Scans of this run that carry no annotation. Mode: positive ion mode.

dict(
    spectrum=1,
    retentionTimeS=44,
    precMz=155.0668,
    mzs=[90.944, 97.099, 113.966, 116.069, 131.971, 135.083, 146.034, 150.968],
    intensities=[750, 431, 454, 590, 999, 681, 954, 363]
)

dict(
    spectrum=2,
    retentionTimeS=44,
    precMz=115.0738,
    mzs=[97.063, 98.069, 115.073],
    intensities=[367, 80, 999]
)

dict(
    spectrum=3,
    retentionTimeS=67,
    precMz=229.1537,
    mzs=[75.952, 86.095, 87.098, 108.057, 116.069, 117.072, 165.072, 167.062, 175.018, 183.110, 186.953, 205.040, 221.095, 229.156],
    intensities=[47, 322, 78, 47, 929, 188, 52, 55, 52, 47, 78, 58, 47, 999]
)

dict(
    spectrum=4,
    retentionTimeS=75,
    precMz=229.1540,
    mzs=[82.063, 86.097, 116.068, 117.062, 159.006, 164.103, 193.142, 195.051, 205.002, 205.138, 207.055, 213.120, 215.161, 229.155],
    intensities=[105, 352, 528, 90, 157, 109, 162, 138, 205, 162, 109, 100, 119, 999]
)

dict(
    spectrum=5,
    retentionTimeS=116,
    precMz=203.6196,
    mzs=[84.077, 84.959, 86.094, 91.035, 91.052, 102.054, 116.068, 117.063, 118.071, 131.958, 142.092, 155.116, 163.035, 181.121],
    intensities=[638, 139, 139, 150, 999, 161, 183, 233, 144, 117, 128, 122, 128, 305]
)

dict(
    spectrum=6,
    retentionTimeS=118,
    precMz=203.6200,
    mzs=[84.079, 85.084, 86.092, 91.052, 110.095, 112.075, 116.068, 117.070, 127.121, 132.094, 155.115, 171.942, 173.128, 181.126],
    intensities=[870, 91, 68, 999, 48, 45, 393, 74, 135, 102, 91, 47, 72, 63]
)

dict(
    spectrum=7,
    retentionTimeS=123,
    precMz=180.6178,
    mzs=[80.058, 82.061, 84.081, 91.053, 111.099, 116.068, 128.968, 134.094, 141.959, 142.940, 155.068, 163.048, 168.093, 173.131],
    intensities=[149, 109, 149, 999, 94, 218, 91, 113, 98, 87, 87, 156, 120, 73]
)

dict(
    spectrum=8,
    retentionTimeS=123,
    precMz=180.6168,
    mzs=[82.067, 84.081, 89.013, 91.052, 92.059, 110.095, 141.955, 146.996, 153.058, 157.971, 160.010, 168.057, 173.129, 178.043],
    intensities=[155, 305, 208, 999, 224, 182, 123, 139, 182, 118, 155, 171, 166, 182]
)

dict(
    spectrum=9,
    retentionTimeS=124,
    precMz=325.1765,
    mzs=[107.054, 175.102, 177.103, 186.075, 187.092, 189.099, 207.112, 233.205, 263.090, 265.146, 277.066, 279.162, 323.114, 325.177],
    intensities=[56, 52, 49, 54, 45, 85, 364, 47, 45, 54, 50, 67, 63, 999]
)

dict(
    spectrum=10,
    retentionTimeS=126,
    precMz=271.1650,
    mzs=[82.068, 122.059, 127.119, 136.073, 156.123, 171.111, 183.053, 183.148, 226.046, 229.091, 231.074, 242.193, 267.937, 271.163],
    intensities=[121, 112, 112, 196, 135, 103, 79, 168, 103, 98, 107, 135, 103, 999]
)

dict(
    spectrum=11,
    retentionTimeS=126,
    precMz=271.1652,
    mzs=[84.080, 108.068, 127.094, 144.080, 157.106, 163.100, 164.112, 165.054, 172.121, 198.986, 199.090, 252.125, 253.100, 271.163],
    intensities=[82, 72, 92, 72, 95, 69, 95, 99, 138, 112, 79, 76, 89, 999]
)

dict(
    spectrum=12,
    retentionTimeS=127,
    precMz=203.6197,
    mzs=[80.060, 84.079, 85.083, 91.052, 92.057, 110.094, 116.068, 117.070, 127.121, 156.104, 173.127, 181.118],
    intensities=[143, 999, 57, 913, 63, 177, 473, 151, 128, 42, 97, 63]
)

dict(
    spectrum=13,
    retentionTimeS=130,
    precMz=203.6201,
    mzs=[80.057, 84.080, 91.052, 110.095, 116.068, 117.069, 132.093, 141.095, 155.117, 173.128, 181.118],
    intensities=[43, 999, 907, 158, 438, 135, 61, 46, 45, 48, 75]
)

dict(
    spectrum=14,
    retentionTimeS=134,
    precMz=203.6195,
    mzs=[80.057, 84.079, 91.052, 92.057, 110.095, 116.068, 117.070, 127.124, 142.085, 181.118],
    intensities=[61, 625, 999, 56, 188, 301, 103, 107, 44, 84]
)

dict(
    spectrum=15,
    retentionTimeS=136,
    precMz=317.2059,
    mzs=[84.078, 112.070, 129.097, 130.085, 147.110, 183.147, 187.072, 254.179, 281.184, 282.182, 311.132, 315.160, 315.192, 317.207],
    intensities=[145, 69, 72, 69, 64, 72, 68, 94, 91, 87, 61, 117, 72, 999]
)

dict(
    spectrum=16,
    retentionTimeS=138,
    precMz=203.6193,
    mzs=[80.059, 84.079, 85.081, 91.053, 92.062, 93.065, 98.090, 111.100, 116.068, 117.075, 127.093, 132.087, 156.092, 181.120],
    intensities=[129, 999, 58, 902, 60, 43, 50, 45, 254, 80, 50, 73, 82, 80]
)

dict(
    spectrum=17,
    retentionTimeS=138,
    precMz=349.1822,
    mzs=[84.080, 116.068, 122.071, 123.075, 133.075, 147.080, 149.020, 158.066, 186.079, 196.994, 206.136, 292.106, 347.130, 349.182],
    intensities=[149, 100, 122, 84, 103, 86, 95, 89, 84, 92, 86, 89, 95, 999]
)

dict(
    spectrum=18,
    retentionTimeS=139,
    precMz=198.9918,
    mzs=[78.993, 85.027, 86.029, 86.094, 90.937, 90.993, 121.004, 122.997, 125.006, 133.050, 145.003, 152.066, 176.139, 176.960],
    intensities=[61, 999, 59, 140, 57, 215, 83, 111, 69, 57, 97, 59, 75, 59]
)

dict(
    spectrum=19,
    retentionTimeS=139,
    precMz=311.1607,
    mzs=[83.049, 111.051, 119.048, 133.067, 146.057, 147.088, 167.971, 193.098, 209.127, 209.153, 211.104, 278.108, 309.180, 311.158],
    intensities=[74, 76, 55, 56, 58, 125, 59, 63, 275, 65, 91, 77, 999, 414]
)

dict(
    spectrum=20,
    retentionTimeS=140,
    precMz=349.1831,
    mzs=[107.034, 116.071, 132.066, 148.079, 154.063, 194.084, 209.093, 220.058, 233.134, 254.074, 269.113, 347.155, 347.181, 349.184],
    intensities=[97, 124, 107, 93, 97, 207, 111, 97, 111, 121, 100, 121, 114, 999]
)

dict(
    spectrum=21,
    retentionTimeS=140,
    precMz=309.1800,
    mzs=[82.068, 97.030, 122.075, 135.096, 144.999, 147.093, 177.048, 207.109, 209.092, 209.128, 292.117, 307.132, 307.170, 309.181],
    intensities=[11, 34, 13, 12, 13, 27, 12, 20, 11, 121, 12, 13, 21, 999]
)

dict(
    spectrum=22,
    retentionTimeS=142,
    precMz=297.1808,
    mzs=[86.096, 97.067, 120.080, 160.077, 181.099, 186.078, 218.091, 219.070, 223.090, 250.080, 250.109, 280.152, 295.171, 297.182],
    intensities=[140, 107, 203, 118, 129, 147, 118, 170, 107, 118, 114, 107, 129, 999]
)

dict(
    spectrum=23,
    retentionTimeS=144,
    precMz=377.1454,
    mzs=[157.065, 170.077, 172.086, 198.064, 199.076, 216.075, 233.170, 239.151, 243.056, 243.088, 244.087, 375.161, 375.275, 377.146],
    intensities=[102, 106, 323, 145, 118, 129, 102, 90, 97, 579, 140, 102, 111, 999]
)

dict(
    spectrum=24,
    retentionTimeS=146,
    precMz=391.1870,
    mzs=[83.057, 117.041, 145.076, 173.072, 185.072, 193.073, 227.174, 229.151, 233.126, 273.124, 274.129, 291.140, 294.179, 391.188],
    intensities=[59, 76, 98, 150, 57, 57, 58, 87, 75, 475, 62, 58, 54, 999]
)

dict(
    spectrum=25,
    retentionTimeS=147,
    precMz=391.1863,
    mzs=[84.076, 128.066, 136.070, 145.072, 173.071, 186.077, 227.120, 245.128, 255.113, 258.121, 273.124, 274.125, 389.172, 391.185],
    intensities=[40, 65, 39, 83, 165, 94, 73, 150, 73, 45, 570, 122, 45, 999]
)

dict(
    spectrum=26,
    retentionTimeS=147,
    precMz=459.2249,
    mzs=[86.096, 136.073, 177.067, 179.143, 225.090, 226.098, 228.137, 297.105, 335.092, 443.204, 456.237, 457.186, 457.275, 459.225],
    intensities=[220, 169, 106, 129, 226, 135, 157, 129, 120, 106, 112, 157, 112, 999]
)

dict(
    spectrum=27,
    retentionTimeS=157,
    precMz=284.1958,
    mzs=[99.042, 105.066, 110.064, 114.127, 115.130, 132.080, 139.042, 187.169, 210.060, 237.126, 265.155, 266.184, 268.095, 284.195],
    intensities=[122, 134, 118, 260, 122, 122, 130, 122, 126, 130, 147, 243, 168, 999]
)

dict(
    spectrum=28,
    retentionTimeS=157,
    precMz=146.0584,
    mzs=[91.052, 117.056, 118.064, 146.057],
    intensities=[127, 171, 999, 846]
)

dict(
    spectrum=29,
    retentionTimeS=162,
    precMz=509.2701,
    mzs=[133.065, 136.074, 141.042, 189.079, 213.126, 229.155, 263.110, 305.107, 333.197, 393.186, 394.192, 506.186, 507.252, 509.270],
    intensities=[53, 75, 58, 61, 50, 50, 64, 54, 52, 131, 52, 66, 96, 999]
)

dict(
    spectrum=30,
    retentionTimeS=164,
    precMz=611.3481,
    mzs=[89.058, 133.084, 166.085, 177.110, 211.122, 212.133, 221.143, 285.157, 344.170, 345.180, 346.181, 470.266, 486.255, 608.299],
    intensities=[433, 272, 168, 161, 173, 159, 166, 320, 272, 999, 492, 163, 196, 220]
)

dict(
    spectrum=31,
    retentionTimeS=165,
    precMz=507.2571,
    mzs=[84.083, 108.079, 130.063, 146.114, 148.074, 189.072, 209.107, 249.125, 311.183, 349.104, 355.222, 403.055, 505.258, 507.258],
    intensities=[191, 113, 113, 90, 125, 125, 143, 115, 110, 103, 95, 95, 206, 999]
)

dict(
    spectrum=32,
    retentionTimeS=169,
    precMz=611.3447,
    mzs=[180.101, 211.123, 270.134, 271.147, 285.159, 301.154, 343.164, 344.172, 345.174, 468.249, 469.258, 593.334, 594.335, 611.347],
    intensities=[227, 252, 182, 175, 393, 270, 494, 878, 236, 961, 242, 999, 433, 604]
)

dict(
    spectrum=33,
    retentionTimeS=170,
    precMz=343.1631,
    mzs=[165.109, 177.020, 187.149, 201.124, 210.107, 211.075, 222.106, 230.217, 255.102, 283.099, 297.162, 301.157, 312.140, 343.160],
    intensities=[111, 87, 94, 94, 164, 114, 97, 101, 94, 90, 97, 90, 121, 999]
)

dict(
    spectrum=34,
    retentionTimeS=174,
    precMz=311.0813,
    mzs=[92.048, 130.066, 149.136, 156.010, 156.075, 161.132, 163.109, 165.051, 245.107, 245.148, 247.134, 268.180, 273.142, 311.081],
    intensities=[107, 111, 103, 209, 213, 107, 115, 107, 115, 118, 138, 111, 111, 999]
)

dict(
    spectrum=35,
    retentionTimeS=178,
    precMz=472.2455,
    mzs=[83.084, 143.076, 147.086, 152.070, 166.132, 199.090, 214.107, 218.079, 239.065, 254.104, 269.126, 287.135, 345.143, 472.246],
    intensities=[140, 165, 137, 144, 140, 162, 155, 137, 137, 140, 180, 262, 359, 999]
)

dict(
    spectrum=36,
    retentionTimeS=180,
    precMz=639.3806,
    mzs=[180.101, 211.124, 225.139, 269.126, 285.160, 301.158, 343.166, 344.174, 345.177, 468.250, 469.258, 593.333, 594.333, 639.382],
    intensities=[138, 287, 132, 139, 158, 245, 253, 737, 202, 893, 158, 999, 310, 129]
)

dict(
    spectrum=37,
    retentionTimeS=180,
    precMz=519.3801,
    mzs=[84.082, 121.100, 129.068, 130.086, 130.105, 133.105, 147.114, 180.100, 200.150, 201.161, 291.177, 309.256, 517.359, 519.381],
    intensities=[98, 73, 71, 142, 74, 102, 101, 83, 85, 99, 70, 129, 96, 999]
)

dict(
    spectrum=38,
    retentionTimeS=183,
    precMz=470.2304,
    mzs=[144.086, 182.094, 185.106, 213.101, 214.148, 226.107, 228.119, 256.158, 273.159, 301.153, 302.157, 303.159],
    intensities=[45, 71, 100, 43, 54, 58, 82, 48, 121, 999, 163, 47]
)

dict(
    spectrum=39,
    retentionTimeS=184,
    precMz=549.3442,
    mzs=[197.106, 211.122, 225.138, 226.145, 227.154, 241.169, 271.144, 299.175, 300.183, 301.188, 424.260, 425.268, 426.275, 549.344],
    intensities=[31, 30, 90, 35, 33, 34, 35, 301, 331, 103, 69, 108, 25, 999]
)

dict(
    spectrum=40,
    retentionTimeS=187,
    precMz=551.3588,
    mzs=[83.086, 136.106, 197.107, 213.137, 271.142, 272.151, 286.164, 299.174, 300.182, 301.190, 302.192, 426.275, 549.350, 551.359],
    intensities=[111, 67, 87, 86, 69, 71, 66, 94, 103, 699, 173, 320, 88, 999]
)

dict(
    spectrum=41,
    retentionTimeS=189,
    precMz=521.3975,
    mzs=[84.077, 93.060, 95.087, 147.110, 163.107, 169.105, 182.086, 200.101, 211.147, 215.041, 226.992, 299.137, 503.389, 521.397],
    intensities=[140, 105, 92, 146, 95, 92, 138, 103, 127, 89, 113, 132, 283, 999]
)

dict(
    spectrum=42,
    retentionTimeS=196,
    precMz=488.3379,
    mzs=[119.083, 121.064, 161.132, 271.206, 272.209, 381.279, 410.307, 411.305, 412.320, 428.317, 429.321, 430.333, 470.330, 488.338],
    intensities=[31, 31, 86, 117, 31, 62, 122, 27, 29, 575, 125, 132, 79, 999]
)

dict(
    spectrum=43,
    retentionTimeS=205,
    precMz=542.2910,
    mzs=[162.112, 163.115, 483.219, 542.289],
    intensities=[999, 80, 100, 133]
)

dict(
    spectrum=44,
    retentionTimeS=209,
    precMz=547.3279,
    mzs=[178.087, 197.108, 212.130, 216.118, 240.126, 255.149, 304.150, 318.161, 348.203, 349.206, 362.220, 422.244, 423.248, 547.329],
    intensities=[22, 44, 33, 23, 22, 238, 27, 23, 36, 31, 36, 321, 107, 999]
)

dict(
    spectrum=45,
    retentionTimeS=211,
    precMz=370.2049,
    mzs=[86.004, 87.007, 93.059, 105.068, 116.071, 119.083, 132.010, 192.032, 310.185, 311.187, 324.201, 325.194, 355.257, 370.205],
    intensities=[38, 20, 19, 30, 48, 20, 85, 34, 257, 28, 136, 26, 35, 999]
)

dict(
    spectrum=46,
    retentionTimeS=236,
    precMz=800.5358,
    mzs=[309.255, 355.261, 373.272, 391.284, 401.254, 413.266, 414.269, 447.242, 605.394, 605.898],
    intensities=[61, 102, 47, 126, 56, 999, 207, 59, 70, 66]
)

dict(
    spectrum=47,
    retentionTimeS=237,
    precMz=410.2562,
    mzs=[107.084, 145.103, 161.131, 200.150, 215.182, 327.271, 337.258, 345.706, 355.263, 356.271, 373.277, 391.281, 392.246, 400.249],
    intensities=[809, 452, 488, 452, 464, 797, 690, 464, 833, 404, 999, 559, 619, 511]
)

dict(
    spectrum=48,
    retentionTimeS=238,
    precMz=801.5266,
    mzs=[411.250, 412.254, 413.264, 414.269],
    intensities=[999, 273, 223, 57]
)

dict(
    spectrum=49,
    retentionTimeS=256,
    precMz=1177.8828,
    mzs=[221.155, 247.165, 339.268, 355.259, 357.280, 358.282, 373.277, 375.289, 783.579, 784.586, 785.589, 786.598],
    intensities=[57, 44, 103, 82, 999, 244, 62, 114, 97, 61, 219, 70]
)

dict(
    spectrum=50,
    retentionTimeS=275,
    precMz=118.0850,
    mzs=[105.018, 118.084],
    intensities=[207, 999]
)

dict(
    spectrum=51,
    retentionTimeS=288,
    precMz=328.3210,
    mzs=[115.076, 144.088, 165.131, 210.091, 280.303, 287.149, 292.298, 293.294, 310.311, 311.314, 312.328, 325.114, 326.788, 328.322],
    intensities=[57, 56, 56, 57, 74, 51, 141, 71, 999, 228, 66, 54, 82, 889]
)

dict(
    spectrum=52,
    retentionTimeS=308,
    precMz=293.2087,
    mzs=[107.082, 131.085, 133.098, 135.116, 151.107, 163.139, 180.908, 194.102, 221.035, 229.084, 246.157, 249.017, 291.265, 293.209],
    intensities=[69, 111, 57, 60, 69, 72, 63, 96, 84, 87, 90, 69, 120, 999]
)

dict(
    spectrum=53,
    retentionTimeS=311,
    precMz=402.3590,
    mzs=[135.113, 283.264, 284.268, 402.359],
    intensities=[40, 999, 202, 778]
)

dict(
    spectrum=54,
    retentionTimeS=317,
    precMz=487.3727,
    mzs=[90.054, 149.100, 153.086, 209.136, 236.924, 245.192, 255.113, 356.144, 363.919, 370.237, 375.119, 442.302, 484.348, 487.376],
    intensities=[97, 136, 154, 114, 88, 176, 114, 92, 84, 132, 84, 92, 128, 999]
)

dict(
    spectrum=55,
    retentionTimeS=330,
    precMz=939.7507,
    mzs=[321.208, 339.220, 340.224, 355.216, 357.230, 358.235, 375.240, 376.246, 639.488, 640.491],
    intensities=[171, 999, 109, 41, 630, 125, 386, 77, 456, 217]
)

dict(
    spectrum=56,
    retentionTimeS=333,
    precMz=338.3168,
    mzs=[268.300, 269.301, 295.228, 336.300, 338.317],
    intensities=[302, 13, 50, 25, 999]
)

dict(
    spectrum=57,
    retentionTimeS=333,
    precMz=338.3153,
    mzs=[116.000, 218.927, 232.210, 239.043, 249.213, 254.287, 259.193, 268.253, 268.299, 269.302, 269.338, 294.942, 305.247, 338.318],
    intensities=[36, 26, 26, 29, 34, 33, 42, 34, 608, 194, 39, 34, 44, 999]
)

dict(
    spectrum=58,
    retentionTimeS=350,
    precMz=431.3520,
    mzs=[151.075, 152.077, 177.091, 191.106, 203.105, 205.122, 217.118, 221.117, 222.121, 231.137, 293.280, 413.340, 414.349, 431.353],
    intensities=[652, 47, 73, 64, 114, 70, 92, 196, 48, 125, 45, 111, 51, 999]
)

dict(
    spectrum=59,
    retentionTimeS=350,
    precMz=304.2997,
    mzs=[79.052, 80.048, 81.052, 83.082, 99.116, 130.976, 135.109, 187.012, 192.948, 193.192, 222.027, 260.203, 302.301, 304.301],
    intensities=[34, 224, 36, 38, 38, 27, 34, 42, 23, 40, 16, 31, 36, 999]
)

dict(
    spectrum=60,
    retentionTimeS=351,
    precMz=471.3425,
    mzs=[91.035, 112.997, 127.027, 136.931, 173.056, 238.134, 260.980, 271.020, 314.302, 324.255, 402.272, 435.134, 469.328, 471.345],
    intensities=[42, 42, 51, 42, 59, 44, 46, 48, 46, 59, 57, 55, 145, 999]
)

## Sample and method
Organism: Homo sapiens
Acquired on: maXis
Sample: method: reverse phase C18, ESI positive, maXis II; material: feces; clinical group: healthy; extract: methanol-water (1:1)
Title: twin study
Keywords: fecal, NAFLD, twins
